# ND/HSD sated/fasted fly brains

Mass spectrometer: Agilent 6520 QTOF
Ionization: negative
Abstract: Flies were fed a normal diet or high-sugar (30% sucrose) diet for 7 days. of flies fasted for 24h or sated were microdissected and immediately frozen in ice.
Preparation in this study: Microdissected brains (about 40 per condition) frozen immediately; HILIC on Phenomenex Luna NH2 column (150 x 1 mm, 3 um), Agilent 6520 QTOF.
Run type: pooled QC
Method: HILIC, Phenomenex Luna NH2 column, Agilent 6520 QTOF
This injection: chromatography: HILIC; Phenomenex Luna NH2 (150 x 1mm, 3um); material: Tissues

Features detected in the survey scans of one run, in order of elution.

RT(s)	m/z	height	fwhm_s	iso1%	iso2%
218	574.242	6.8e2	11	-	-
219	392.110	1.3e3	22	-	-
219	496.241	1.1e3	14	-	-
219	550.218	1.0e3	8	-	-
219	174.953	1.0e3	13	-	-
219	816.570	8.6e2	38	-	-
219	438.296	7.0e2	4	-	-
219	681.517	6.8e2	13	-	-
220	253.217	2.3e3	16	-	-
220	349.240	2.3e3	11	27	-
220	285.100	1.6e3	90	-	-
220	196.037	1.3e3	19	-	-
220	756.578	8.8e2	18	78	-
220	177.039	8.0e2	23	-	-
220	510.227	6.8e2	9	-	-
221	356.134	2.0e3	37	-	-
221	409.265	1.8e3	15	-	-
221	277.217	1.3e3	15	-	-
221	532.255	8.6e2	15	-	-
221	424.249	8.1e2	4	-	-
221	769.533	7.7e2	14	-	-
221	254.224	6.9e2	6	-	-
222	151.060	1.6e3	39	-	-
222	496.248	1.2e3	9	-	-
222	508.219	9.4e2	7	-	-
222	210.920	8.7e2	12	-	-
222	488.219	7.6e2	10	-	-
222	194.081	6.8e2	15	-	-
223	732.588	1.2e3	15	61	-
223	285.045	9.0e2	65	-	-
223	654.306	8.2e2	16	-	-
223	449.256	7.6e2	8	-	-
223	292.889	7.5e2	62	-	-
224	174.955	1.3e3	62	-	-
224	210.916	9.8e2	32	-	-
224	820.402	8.6e2	9	-	-
224	336.899	8.1e2	34	-	-
225	176.044	1.6e3	67	-	-
225	205.157	7.7e2	27	-	-
226	365.236	2.0e3	13	28	-
